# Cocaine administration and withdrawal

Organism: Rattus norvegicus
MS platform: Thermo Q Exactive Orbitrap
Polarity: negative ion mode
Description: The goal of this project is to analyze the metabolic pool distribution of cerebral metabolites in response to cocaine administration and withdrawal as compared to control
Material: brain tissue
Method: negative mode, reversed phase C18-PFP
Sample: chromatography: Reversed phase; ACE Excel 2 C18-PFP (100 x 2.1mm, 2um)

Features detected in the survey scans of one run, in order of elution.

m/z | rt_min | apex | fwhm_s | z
314.1 | 1.72 | 2.3e4 | 3 | 1
761.2 | 1.72 | 1.4e4 | 2 | 1
229.1 | 1.72 | 9.5e3 | 3 | -
684.0 | 1.72 | 6.5e3 | 2 | -
643.3 | 1.72 | 6.3e3 | 3 | -
454.2 | 1.73 | 6.1e3 | 3 | -
608.0 | 1.73 | 5.6e3 | 2 | -
257.1 | 1.74 | 1.4e4 | 2 | -
256.2 | 1.74 | 1.3e4 | 3 | -
499.2 | 1.74 | 1.1e4 | 2 | -
194.1 | 1.74 | 1.0e4 | 2 | 1
447.2 | 1.74 | 1.0e4 | 3 | 1
281.2 | 1.74 | 1.0e4 | 2 | -
274.1 | 1.74 | 9.8e3 | 2 | -
263.1 | 1.74 | 7.4e3 | 2 | -
876.2 | 1.74 | 6.3e3 | 2 | 1
496.0 | 1.74 | 6.2e3 | 3 | -
258.2 | 1.74 | 2.2e4 | 2 | -
288.1 | 1.75 | 2.9e4 | 2 | -
400.1 | 1.75 | 2.5e4 | 2 | 1
549.1 | 1.75 | 8.8e3 | 3 | -
336.2 | 1.75 | 6.5e3 | 2 | -
383.2 | 1.76 | 2.3e4 | 2 | 1
362.2 | 1.76 | 1.2e4 | 2 | 1
469.2 | 1.76 | 1.0e4 | 2 | -
719.3 | 1.77 | 7.5e3 | 3 | 1
695.9 | 1.77 | 6.8e3 | 1 | -
535.0 | 1.78 | 2.8e4 | 1 | 1
547.0 | 1.78 | 8.6e3 | 2 | 1
715.9 | 1.78 | 6.3e3 | 2 | -
313.1 | 1.78 | 3.0e4 | 2 | -
693.9 | 1.78 | 1.3e4 | 3 | -
557.2 | 1.78 | 1.0e4 | 2 | 1
365.1 | 1.78 | 9.3e3 | 2 | -
524.0 | 1.78 | 8.3e3 | 4 | -
398.3 | 1.78 | 7.3e3 | 3 | -
620.3 | 1.78 | 6.7e3 | 2 | -
206.0 | 1.79 | 6.1e3 | 3 | -
361.1 | 1.79 | 5.8e3 | 2 | -
352.1 | 1.80 | 7.8e3 | 2 | -
560.1 | 1.80 | 6.9e3 | 2 | -
738.9 | 1.81 | 3.7e4 | 3 | 1
684.2 | 1.81 | 2.0e4 | 2 | 1
458.3 | 1.81 | 1.2e4 | 2 | 1
738.1 | 1.81 | 9.5e3 | 3 | -
761.2 | 1.81 | 9.3e3 | 2 | -
467.1 | 1.81 | 8.6e3 | 3 | -
200.1 | 1.81 | 6.7e3 | 2 | -
902.1 | 1.81 | 6.1e3 | 2 | -
561.3 | 1.81 | 5.9e3 | 4 | -
977.0 | 1.81 | 1.2e4 | 2 | 1
661.1 | 1.81 | 9.6e3 | 3 | -
686.3 | 1.81 | 6.3e3 | 2 | -
190.0 | 1.82 | 3.9e4 | 2 | 1
607.2 | 1.82 | 3.3e4 | 2 | 1
130.1 | 1.82 | 2.5e4 | 2 | -
609.3 | 1.82 | 2.1e4 | 2 | 1
593.3 | 1.82 | 1.7e4 | 2 | 1
390.1 | 1.82 | 1.4e4 | 3 | 1
500.3 | 1.82 | 9.0e3 | 3 | -
551.1 | 1.82 | 8.6e3 | 2 | -
971.2 | 1.82 | 6.9e3 | 2 | 1
922.4 | 1.82 | 6.9e3 | 2 | -
592.3 | 1.82 | 6.8e3 | 3 | -
900.1 | 1.83 | 1.6e4 | 3 | 1
522.2 | 1.83 | 1.0e4 | 3 | 1
721.1 | 1.83 | 6.4e3 | 2 | 1
437.3 | 1.83 | 6.1e3 | 5 | -
573.5 | 1.83 | 5.6e3 | 1 | -
525.9 | 1.83 | 1.3e4 | 2 | -
153.1 | 1.84 | 1.4e4 | 2 | -
652.9 | 1.84 | 9.1e3 | 3 | -
374.1 | 1.84 | 5.6e3 | 5 | 1
758.9 | 1.85 | 2.8e4 | 3 | -
759.6 | 1.85 | 2.4e4 | 3 | -
443.2 | 1.85 | 1.1e4 | 2 | 1
770.1 | 1.85 | 5.6e3 | 3 | -
187.1 | 1.85 | 5.5e3 | 3 | -
240.0 | 1.86 | 1.7e4 | 2 | -
341.1 | 1.86 | 1.3e4 | 2 | 1
765.5 | 1.86 | 6.0e3 | 3 | -
436.2 | 1.87 | 2.4e4 | 2 | -
386.2 | 1.87 | 1.5e4 | 2 | -
270.1 | 1.87 | 9.7e3 | 2 | 1
352.1 | 1.87 | 3.0e4 | 2 | 1
593.0 | 1.87 | 8.6e3 | 3 | -
304.1 | 1.87 | 6.5e3 | 2 | 1
286.1 | 1.87 | 6.0e3 | 2 | -
531.2 | 1.87 | 5.6e3 | 8 | -
272.0 | 1.88 | 3.6e4 | 2 | 1
319.1 | 1.88 | 6.0e3 | 3 | -
774.9 | 1.89 | 1.6e4 | 2 | -
509.0 | 1.89 | 6.3e3 | 2 | -
530.3 | 1.89 | 6.2e3 | 5 | -
650.1 | 1.89 | 6.0e3 | 4 | -
356.1 | 1.90 | 1.8e4 | 2 | -
241.1 | 1.90 | 1.7e4 | 3 | -
499.1 | 1.91 | 2.4e4 | 2 | 1
125.0 | 1.91 | 1.4e4 | 2 | -
475.2 | 1.91 | 6.0e3 | 5 | -
520.2 | 1.91 | 5.8e3 | 3 | -
526.3 | 1.91 | 2.8e4 | 2 | 1
331.2 | 1.91 | 1.7e4 | 2 | -
551.3 | 1.91 | 9.0e3 | 3 | -
990.2 | 1.91 | 7.1e3 | 2 | -
332.2 | 1.91 | 7.0e3 | 2 | -
337.1 | 1.91 | 5.7e3 | 3 | -
315.2 | 1.92 | 9.6e3 | 2 | 1
523.2 | 1.92 | 8.9e3 | 2 | -
414.2 | 1.92 | 7.9e3 | 2 | -
208.1 | 1.92 | 6.9e3 | 3 | -
387.3 | 1.92 | 6.9e3 | 2 | -
858.3 | 1.92 | 6.7e3 | 3 | 1
715.4 | 1.93 | 3.0e4 | 1 | 1
249.1 | 1.93 | 2.8e4 | 2 | 1
215.1 | 1.93 | 2.8e4 | 2 | -
345.0 | 1.93 | 2.5e4 | 2 | -
240.1 | 1.93 | 2.3e4 | 2 | -
364.1 | 1.93 | 2.0e4 | 2 | -
367.3 | 1.93 | 1.9e4 | 2 | -
540.4 | 1.93 | 1.7e4 | 2 | -
560.3 | 1.93 | 1.4e4 | 2 | 1
231.2 | 1.93 | 1.3e4 | 2 | 1
596.3 | 1.93 | 1.3e4 | 3 | -
154.1 | 1.93 | 1.0e4 | 2 | -
346.1 | 1.93 | 1.0e4 | 1 | 1
311.1 | 1.93 | 8.8e3 | 1 | -
192.1 | 1.93 | 8.5e3 | 3 | 1
744.1 | 1.93 | 8.0e3 | 3 | -
592.2 | 1.93 | 7.8e3 | 2 | -
386.3 | 1.93 | 7.7e3 | 3 | -
385.2 | 1.93 | 7.6e3 | 4 | -
714.2 | 1.93 | 7.5e3 | 3 | -
379.2 | 1.93 | 7.5e3 | 2 | -
521.2 | 1.93 | 7.2e3 | 3 | -
542.4 | 1.93 | 7.1e3 | 1 | 1
344.2 | 1.93 | 7.1e3 | 2 | -
415.3 | 1.93 | 6.9e3 | 4 | -
556.3 | 1.93 | 6.8e3 | 4 | -
476.2 | 1.93 | 6.6e3 | 3 | -
457.1 | 1.93 | 6.4e3 | 2 | 1
755.1 | 1.93 | 6.0e3 | 4 | -
277.2 | 1.93 | 5.9e3 | 5 | -
366.1 | 1.93 | 5.6e3 | 2 | -
506.2 | 1.93 | 5.5e3 | 2 | 1
245.2 | 1.94 | 2.4e4 | 2 | -
187.1 | 1.94 | 1.9e4 | 2 | 1
413.1 | 1.94 | 1.1e4 | 5 | -
234.1 | 1.94 | 1.1e4 | 3 | -
314.2 | 1.94 | 1.1e4 | 2 | -
352.2 | 1.94 | 8.0e3 | 4 | -
228.1 | 1.94 | 8.0e3 | 2 | -
940.6 | 1.94 | 7.4e3 | 4 | -
210.1 | 1.94 | 6.3e3 | 3 | -
552.3 | 1.94 | 6.3e3 | 4 | -
572.2 | 1.94 | 6.1e3 | 3 | 1
298.2 | 1.94 | 6.1e3 | 3 | -
170.1 | 1.94 | 5.9e3 | 2 | -
918.5 | 1.94 | 1.0e4 | 2 | 1
375.1 | 1.94 | 1.0e4 | 2 | 1
563.2 | 1.94 | 8.5e3 | 2 | -
732.3 | 1.94 | 6.5e3 | 4 | -
827.1 | 1.94 | 6.5e3 | 2 | 1
293.2 | 1.95 | 2.2e4 | 2 | 1
473.2 | 1.95 | 9.0e3 | 5 | -
814.6 | 1.95 | 7.1e3 | 4 | -
692.1 | 1.95 | 6.6e3 | 3 | 1
359.2 | 1.95 | 6.1e3 | 5 | -
932.1 | 1.95 | 5.6e3 | 3 | -
862.0 | 1.96 | 2.6e4 | 3 | 1
803.4 | 1.96 | 2.3e4 | 2 | 1
683.1 | 1.96 | 1.8e4 | 2 | 1
351.1 | 1.96 | 1.7e4 | 2 | -
322.1 | 1.96 | 1.4e4 | 3 | -
516.3 | 1.96 | 1.0e4 | 3 | 1
335.2 | 1.96 | 9.9e3 | 2 | 1
147.1 | 1.96 | 9.7e3 | 2 | -
417.2 | 1.96 | 8.5e3 | 4 | -
691.0 | 1.96 | 7.2e3 | 2 | -
355.2 | 1.96 | 7.0e3 | 2 | -
497.3 | 1.96 | 6.7e3 | 2 | -
536.2 | 1.96 | 5.9e3 | 4 | -
843.2 | 1.96 | 5.9e3 | 5 | 1
459.1 | 1.97 | 9.5e3 | 3 | 1
194.1 | 1.97 | 6.6e3 | 2 | -
349.2 | 1.97 | 6.5e3 | 3 | -
329.1 | 1.97 | 6.2e3 | 3 | -
587.2 | 1.97 | 5.5e3 | 4 | -
358.2 | 1.97 | 2.3e4 | 2 | -
219.1 | 1.97 | 1.0e4 | 3 | 1
222.1 | 1.98 | 3.9e4 | 2 | 1
431.2 | 1.98 | 7.6e3 | 3 | -
653.1 | 1.98 | 5.8e3 | 3 | -
823.3 | 1.99 | 1.4e4 | 2 | 1
178.1 | 1.99 | 1.2e4 | 2 | -
541.3 | 1.99 | 1.2e4 | 2 | 1
361.1 | 1.99 | 1.1e4 | 2 | 1
430.2 | 1.99 | 9.7e3 | 2 | -
350.1 | 1.99 | 7.9e3 | 3 | -
557.3 | 1.99 | 5.6e3 | 5 | -
533.1 | 2.00 | 2.5e4 | 1 | 1
438.1 | 2.00 | 1.5e4 | 2 | 1
842.2 | 2.00 | 9.6e3 | 4 | -
555.2 | 2.00 | 9.4e3 | 2 | -
745.1 | 2.00 | 8.3e3 | 5 | 1
306.1 | 2.00 | 7.4e3 | 3 | -
488.3 | 2.00 | 6.2e3 | 2 | -
775.7 | 2.00 | 2.6e4 | 2 | 1
300.2 | 2.00 | 1.1e4 | 2 | -
481.2 | 2.00 | 7.3e3 | 2 | -
283.2 | 2.00 | 5.9e3 | 5 | -
410.3 | 2.00 | 5.7e3 | 3 | -
477.3 | 2.01 | 1.4e4 | 2 | 1
194.1 | 2.02 | 2.4e4 | 2 | 1
694.6 | 2.02 | 2.3e4 | 2 | -
874.9 | 2.02 | 7.2e3 | 3 | -
702.2 | 2.02 | 6.1e3 | 4 | -
592.1 | 2.03 | 3.9e4 | 3 | 1
251.1 | 2.03 | 8.5e3 | 2 | 1
319.2 | 2.03 | 7.7e3 | 3 | 1
402.1 | 2.03 | 7.3e3 | 3 | -
706.2 | 2.03 | 6.9e3 | 3 | -
590.3 | 2.04 | 1.9e4 | 4 | -
591.4 | 2.04 | 1.2e4 | 2 | -
199.1 | 2.04 | 6.4e3 | 6 | -
416.1 | 2.05 | 3.1e4 | 2 | 1
311.1 | 2.05 | 1.3e4 | 2 | -
178.1 | 2.05 | 1.1e4 | 2 | -
810.3 | 2.05 | 1.0e4 | 2 | -
215.2 | 2.05 | 9.9e3 | 2 | -
877.1 | 2.05 | 5.5e3 | 4 | -
331.1 | 2.06 | 2.6e4 | 2 | 1
411.2 | 2.06 | 1.5e4 | 3 | -
406.3 | 2.06 | 1.2e4 | 2 | 1
477.2 | 2.06 | 1.2e4 | 2 | -
430.2 | 2.06 | 1.1e4 | 2 | 1
425.2 | 2.06 | 8.8e3 | 1 | -
450.3 | 2.06 | 6.9e3 | 3 | 1
337.1 | 2.07 | 1.7e4 | 2 | 1
728.5 | 2.07 | 1.5e4 | 2 | -
179.1 | 2.07 | 1.2e4 | 2 | -
930.0 | 2.07 | 1.1e4 | 2 | 1
776.2 | 2.07 | 1.0e4 | 3 | -
485.4 | 2.07 | 6.6e3 | 3 | -
622.2 | 2.07 | 6.2e3 | 2 | 1
471.0 | 2.07 | 5.9e3 | 2 | -
692.0 | 2.07 | 2.2e4 | 2 | 1
493.7 | 2.07 | 2.0e4 | 4 | 1
540.2 | 2.07 | 1.9e4 | 3 | 1
135.0 | 2.07 | 9.0e3 | 3 | -
182.0 | 2.08 | 1.4e4 | 2 | -
616.2 | 2.08 | 8.1e3 | 3 | -
502.0 | 2.09 | 3.0e4 | 2 | 1
549.2 | 2.09 | 2.1e4 | 2 | 1
545.8 | 2.09 | 7.5e3 | 2 | -
138.0 | 2.09 | 5.7e3 | 3 | -
315.2 | 2.10 | 1.9e4 | 2 | 1
766.1 | 2.10 | 1.7e4 | 2 | 1
455.3 | 2.10 | 1.2e4 | 2 | 1
434.1 | 2.10 | 9.9e3 | 1 | 1
395.2 | 2.11 | 3.4e4 | 2 | 1
722.0 | 2.11 | 9.8e3 | 3 | 1
446.3 | 2.11 | 5.5e3 | 2 | -
129.1 | 2.11 | 5.5e3 | 4 | -
221.1 | 2.11 | 7.9e3 | 2 | -
584.0 | 2.11 | 7.0e3 | 2 | -
348.1 | 2.11 | 5.8e3 | 3 | -
363.1 | 2.12 | 4.0e4 | 2 | 1
399.1 | 2.12 | 1.8e4 | 2 | 1
677.2 | 2.12 | 8.0e3 | 2 | -
886.1 | 2.12 | 7.1e3 | 3 | -
678.2 | 2.12 | 6.9e3 | 3 | -
726.0 | 2.12 | 6.3e3 | 2 | -
539.2 | 2.12 | 5.6e3 | 4 | -
653.0 | 2.13 | 3.1e4 | 2 | 1
212.1 | 2.13 | 2.7e4 | 2 | 1
260.1 | 2.13 | 2.6e4 | 2 | -
537.1 | 2.13 | 1.5e4 | 2 | 1
236.1 | 2.13 | 1.3e4 | 2 | -
864.0 | 2.13 | 1.1e4 | 3 | 1
675.3 | 2.13 | 8.6e3 | 1 | 1
164.1 | 2.13 | 6.4e3 | 3 | -
448.9 | 2.13 | 5.9e3 | 4 | -
765.0 | 2.13 | 5.7e3 | 3 | -
576.2 | 2.14 | 2.2e4 | 2 | 1
707.1 | 2.14 | 1.7e4 | 2 | 1
540.1 | 2.14 | 6.4e3 | 1 | -
545.0 | 2.14 | 3.7e4 | 2 | 1
288.2 | 2.14 | 2.0e4 | 2 | 1
845.1 | 2.14 | 2.0e4 | 2 | 1
616.2 | 2.14 | 9.1e3 | 2 | -
617.1 | 2.14 | 8.4e3 | 3 | -
705.0 | 2.14 | 7.9e3 | 4 | -
618.2 | 2.14 | 5.8e3 | 6 | -
807.1 | 2.14 | 5.6e3 | 2 | -
645.1 | 2.15 | 4.0e4 | 2 | 1
735.2 | 2.15 | 2.7e4 | 2 | 1
558.1 | 2.15 | 1.5e4 | 1 | 1
378.2 | 2.15 | 1.3e4 | 2 | -
833.1 | 2.15 | 9.8e3 | 3 | -
897.1 | 2.15 | 9.4e3 | 2 | 1
935.0 | 2.15 | 6.6e3 | 2 | -
755.0 | 2.15 | 6.5e3 | 2 | -
772.7 | 2.16 | 1.6e4 | 2 | 1
737.3 | 2.16 | 1.5e4 | 2 | 1
943.2 | 2.16 | 1.4e4 | 3 | -
598.9 | 2.16 | 5.5e3 | 3 | -
943.9 | 2.16 | 4.0e4 | 2 | 1
392.1 | 2.16 | 2.0e4 | 2 | -
682.3 | 2.16 | 1.5e4 | 3 | -
454.1 | 2.16 | 1.2e4 | 3 | -
241.3 | 2.16 | 9.8e3 | 2 | -
811.8 | 2.16 | 9.6e3 | 1 | -
608.2 | 2.16 | 9.3e3 | 2 | -
372.2 | 2.16 | 7.7e3 | 4 | -
587.0 | 2.16 | 6.8e3 | 4 | -
325.2 | 2.16 | 6.2e3 | 6 | -
959.8 | 2.16 | 5.7e3 | 4 | -
795.8 | 2.17 | 2.6e4 | 2 | 1
730.8 | 2.17 | 1.5e4 | 3 | -
794.9 | 2.17 | 1.5e4 | 4 | -
727.0 | 2.17 | 1.1e4 | 4 | 1
835.1 | 2.17 | 7.3e3 | 2 | -
658.1 | 2.17 | 7.3e3 | 2 | 1
297.2 | 2.17 | 6.8e3 | 2 | -
649.4 | 2.18 | 2.7e4 | 3 | 1
647.5 | 2.18 | 2.6e4 | 1 | -
859.2 | 2.18 | 2.4e4 | 4 | -
275.1 | 2.18 | 1.7e4 | 2 | -
253.1 | 2.18 | 1.5e4 | 2 | -
522.2 | 2.18 | 1.0e4 | 2 | 1
685.1 | 2.18 | 8.9e3 | 2 | -
827.2 | 2.18 | 8.0e3 | 2 | -
962.6 | 2.18 | 7.0e3 | 3 | -
761.3 | 2.18 | 7.0e3 | 4 | 1
786.0 | 2.18 | 6.5e3 | 2 | -
562.3 | 2.18 | 6.2e3 | 3 | -
523.9 | 2.18 | 6.0e3 | 2 | -
475.2 | 2.18 | 5.9e3 | 3 | -
731.2 | 2.18 | 2.2e4 | 3 | 1
783.4 | 2.18 | 2.0e4 | 2 | 1
643.3 | 2.18 | 1.9e4 | 2 | -
827.7 | 2.18 | 1.9e4 | 2 | 1
438.3 | 2.18 | 1.7e4 | 2 | -
596.0 | 2.18 | 1.7e4 | 2 | -
473.2 | 2.18 | 1.6e4 | 4 | 1
592.1 | 2.18 | 1.1e4 | 2 | 1
314.2 | 2.18 | 9.0e3 | 2 | -
627.0 | 2.18 | 7.9e3 | 2 | 1
588.1 | 2.18 | 7.5e3 | 4 | -
455.2 | 2.18 | 7.1e3 | 3 | -
664.3 | 2.18 | 7.0e3 | 2 | -
866.3 | 2.18 | 7.0e3 | 4 | -
625.1 | 2.18 | 6.8e3 | 3 | -
231.2 | 2.18 | 6.0e3 | 2 | -
589.1 | 2.18 | 6.0e3 | 3 | -
472.1 | 2.18 | 5.9e3 | 3 | -
306.2 | 2.18 | 5.8e3 | 4 | -
953.7 | 2.18 | 5.7e3 | 4 | 1
548.3 | 2.19 | 3.1e4 | 2 | -
644.4 | 2.19 | 1.6e4 | 4 | -
854.3 | 2.19 | 1.6e4 | 4 | -
383.8 | 2.19 | 1.4e4 | 1 | -
646.4 | 2.19 | 1.4e4 | 1 | -
206.1 | 2.19 | 1.2e4 | 2 | -
349.2 | 2.19 | 1.2e4 | 3 | -
384.6 | 2.19 | 9.1e3 | 2 | -
615.2 | 2.19 | 8.8e3 | 4 | -
316.2 | 2.19 | 8.7e3 | 2 | -
651.2 | 2.19 | 8.3e3 | 5 | 1
887.2 | 2.19 | 7.8e3 | 3 | -
450.3 | 2.19 | 7.1e3 | 2 | -
696.7 | 2.19 | 7.1e3 | 4 | -
527.3 | 2.19 | 6.5e3 | 3 | -
989.1 | 2.19 | 5.5e3 | 3 | -
638.4 | 2.20 | 2.4e4 | 2 | -
844.2 | 2.20 | 1.8e4 | 2 | -
639.4 | 2.20 | 1.7e4 | 2 | 1
610.5 | 2.20 | 1.4e4 | 2 | -
339.2 | 2.20 | 1.3e4 | 3 | -
631.5 | 2.20 | 1.1e4 | 3 | -
641.5 | 2.20 | 1.1e4 | 3 | -
680.2 | 2.20 | 1.1e4 | 2 | -
467.1 | 2.20 | 1.0e4 | 3 | 1
885.0 | 2.20 | 9.9e3 | 2 | 1
324.3 | 2.20 | 9.7e3 | 2 | -
376.2 | 2.20 | 9.1e3 | 2 | 1
884.2 | 2.20 | 7.7e3 | 3 | -
520.2 | 2.20 | 7.5e3 | 5 | -
465.2 | 2.20 | 6.8e3 | 3 | -
922.2 | 2.20 | 6.6e3 | 3 | -
819.3 | 2.20 | 5.7e3 | 4 | -
630.8 | 2.20 | 3.0e4 | 2 | 1
706.0 | 2.20 | 2.3e4 | 2 | 1
561.9 | 2.20 | 1.9e4 | 2 | -
301.1 | 2.20 | 1.7e4 | 2 | 1
563.0 | 2.20 | 1.5e4 | 1 | -
505.1 | 2.20 | 1.4e4 | 2 | 1
904.5 | 2.20 | 1.3e4 | 2 | -
648.9 | 2.20 | 1.1e4 | 3 | -
